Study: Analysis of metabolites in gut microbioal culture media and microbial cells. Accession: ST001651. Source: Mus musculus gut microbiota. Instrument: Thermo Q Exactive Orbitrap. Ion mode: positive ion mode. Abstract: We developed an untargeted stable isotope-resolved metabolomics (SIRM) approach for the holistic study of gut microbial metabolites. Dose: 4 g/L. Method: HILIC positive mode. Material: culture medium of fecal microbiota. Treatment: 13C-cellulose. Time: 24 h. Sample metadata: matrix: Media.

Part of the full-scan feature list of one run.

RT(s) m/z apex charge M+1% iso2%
477 300.0023 3.1e6 1 14 -
477 157.0607 1.5e6 - - -
477 194.0558 1.2e6 - - -
477 278.1341 1.0e6 - - -
477 199.0824 9.8e5 - - -
477 386.0584 7.9e5 - - -
477 312.0022 7.6e5 - - -
477 116.0474 7.4e5 - - -
477 330.1477 7.3e5 - - -
477 394.1271 7.1e5 - - -
477 354.1399 7.0e5 - - -
477 400.1276 6.9e5 - - -
477 304.0048 5.4e5 - - -
477 403.0654 5.2e5 - - -
479 302.0090 3.6e6 - - -
479 351.0671 1.5e6 - - -
479 72.0451 1.1e6 - - -
479 317.9586 1.0e6 - - -
479 737.3919 7.7e5 - - -
479 321.1554 7.3e5 - - -
479 405.0723 7.2e5 - - -
479 164.0284 7.1e5 - - -
479 236.1235 6.2e5 - - -
479 332.0194 4.7e5 - - -
479 237.0976 4.5e5 - - -
480 146.0811 3.3e6 - - -
480 330.0128 2.6e6 - - -
480 333.0227 1.3e6 - - -
480 286.1757 9.8e5 - - -
480 120.0657 8.3e5 - - -
480 133.0661 7.4e5 - - -
480 115.0546 6.6e5 - - -
480 163.0712 6.1e5 - - -
480 433.0757 5.7e5 - - -
480 579.2896 5.2e5 - - -
480 428.2129 4.4e5 - - -
481 385.0548 3.6e6 - - -
481 185.1647 1.9e6 - - -
481 275.1378 1.6e6 - - -
481 291.9596 1.3e6 - - -
481 364.1164 1.1e6 - - -
481 419.2133 9.0e5 - - -
481 104.0746 8.9e5 - - -
481 201.0521 7.9e5 - - -
481 414.2337 7.0e5 - - -
481 225.0866 5.4e5 - - -
481 148.1717 5.3e5 - - -
483 259.0744 3.8e6 1 15 -
483 235.1186 2.2e6 - - -
483 143.0814 1.6e6 - - -
483 320.1267 1.6e6 - - -
483 185.0919 1.2e6 - - -
483 212.1026 1.2e6 - - -
483 717.2855 1.1e6 1 36 -
483 552.2291 9.4e5 - - -
483 115.0868 8.9e5 - - -
483 305.0796 8.0e5 - - -
483 403.1274 7.4e5 - - -
483 188.0916 7.4e5 - - -
483 251.1134 6.1e5 - - -
483 104.0426 4.5e5 - - -
483 343.1146 4.5e5 - - -
484 184.0603 4.5e6 1 10 -
484 277.0848 4.1e6 - - -
484 100.0761 3.3e6 - - -
484 320.0904 2.9e6 - - -
484 163.0824 2.8e6 - - -
484 228.0320 2.3e6 - - -
484 244.0924 1.8e6 - - -
484 161.0378 1.6e6 - - -
484 284.1712 9.5e5 - - -
484 258.1081 8.2e5 - - -
484 195.5796 8.1e5 - - -
484 388.2182 7.3e5 - - -
484 129.1023 7.1e5 - - -
484 105.0680 6.5e5 - - -
484 282.0458 6.1e5 - - -
484 528.2285 5.5e5 - - -
484 176.0374 5.4e5 - - -
484 331.0411 5.1e5 - - -
484 128.0455 4.9e5 - - -
484 319.0410 4.8e5 - - -
484 199.1803 4.7e5 - - -
484 412.0656 4.5e5 - - -
486 171.1126 2.9e6 - - -
486 319.0953 1.6e6 - - -
486 500.2277 1.5e6 - - -
486 286.1029 1.4e6 - - -
486 60.0453 1.3e6 - - -
486 289.0845 1.2e6 - - -
486 264.9628 1.2e6 - - -
486 307.0952 1.1e6 - - -
486 108.0843 7.9e5 - - -
486 231.1337 7.2e5 - - -
486 324.0023 6.5e5 - - -
486 61.0760 6.1e5 - - -
486 347.2281 5.7e5 - - -
486 289.1024 5.0e5 - - -
486 298.1502 4.8e5 - - -
486 515.2448 4.5e5 - - -
487 346.0441 3.2e6 - - -
487 234.0791 3.2e6 - - -
487 231.0908 3.2e6 1 14 -
487 284.1348 3.1e6 - - -
487 107.0810 2.7e6 - - -
487 189.1062 2.4e6 - - -
487 146.1650 2.0e6 - - -
487 264.1073 1.9e6 - - -
487 60.0727 1.7e6 - - -
487 117.0660 1.7e6 - - -
487 124.9549 1.7e6 - - -
487 360.1946 1.6e6 2 34 -
487 256.0577 1.6e6 - - -
487 522.2296 1.4e6 - - -
487 243.1083 1.4e6 - - -
487 615.2795 1.3e6 - - -
487 236.0859 1.3e6 - - -
487 288.0386 1.1e6 - - -
487 358.1603 9.7e5 - - -
487 344.1810 9.3e5 - - -
487 181.1276 8.7e5 - - -
487 257.0586 8.5e5 - - -
487 279.1550 8.3e5 - - -
487 171.0957 8.1e5 - - -
487 195.0620 7.4e5 - - -
487 131.0815 7.3e5 - - -
487 493.2531 7.2e5 - - -
487 96.0561 7.1e5 - - -
487 135.0747 7.0e5 - - -
487 114.0826 6.0e5 - - -
487 281.1125 4.8e5 - - -
487 150.0494 4.8e5 - - -
487 206.9601 4.8e5 - - -
487 118.9622 4.7e5 - - -
487 197.1283 4.7e5 - - -
487 217.9937 4.6e5 - - -
489 254.0512 4.2e6 1 13 -
489 286.1139 3.6e6 - - -
489 152.9496 3.4e6 - - -
489 334.1061 2.2e6 - - -
489 306.1424 1.9e6 2 48 -
489 163.0599 1.9e6 - - -
489 346.1059 1.7e6 - - -
489 348.1759 1.7e6 - - -
489 148.0425 1.5e6 - - -
489 117.0548 1.4e6 - - -
489 325.1498 1.2e6 - - -
489 495.0669 1.1e6 - - -
489 416.1656 8.8e5 - - -
489 394.1712 7.7e5 - - -
489 96.9239 7.6e5 - - -
489 335.1443 6.4e5 - - -
489 158.1651 6.0e5 - - -
489 149.0180 6.0e5 - - -
489 190.1184 5.6e5 - - -
489 272.0076 5.2e5 - - -
489 165.0756 5.1e5 - - -
489 279.1478 4.8e5 - - -
489 153.0853 4.7e5 - - -
490 280.1388 1.9e6 - - -
490 112.0759 1.1e6 - - -
490 168.0324 9.0e5 - - -
490 146.0542 8.7e5 - - -
490 287.1346 7.5e5 - - -
490 246.1080 7.2e5 - - -
490 493.2127 5.6e5 - - -
490 363.1399 4.8e5 - - -
491 147.0513 1.8e6 - - -
491 196.9758 1.6e6 - - -
491 276.1184 1.3e6 - - -
491 70.0659 1.2e6 - - -
491 100.0214 1.0e6 - - -
491 86.9896 8.5e5 - - -
491 196.0602 6.8e5 - - -
491 325.1055 6.5e5 - - -
491 395.1473 6.4e5 - - -
491 533.2918 6.4e5 - - -
491 343.1969 6.1e5 - - -
493 211.0712 1.9e6 - - -
493 259.0920 1.7e6 - - -
493 265.0586 1.7e6 1 27 -
493 301.1390 1.6e6 - - -
493 230.9888 1.2e6 - - -
493 230.1019 1.0e6 - - -
493 277.9639 8.0e5 - - -
493 210.0756 7.8e5 - - -
493 104.9998 6.6e5 - - -
493 709.4062 5.9e5 - - -
493 317.2002 5.2e5 - - -
494 310.1141 3.4e6 - - -
494 117.0660 3.3e6 - - -
494 65.7669 2.5e6 - - -
494 100.0221 2.4e6 - - -
494 253.1288 1.6e6 - - -
494 388.9954 1.6e6 - - -
494 274.1021 1.5e6 - - -
494 515.2812 1.4e6 - - -
494 171.0762 1.3e6 - - -
494 381.1495 1.1e6 - - -
494 387.1865 1.0e6 - - -
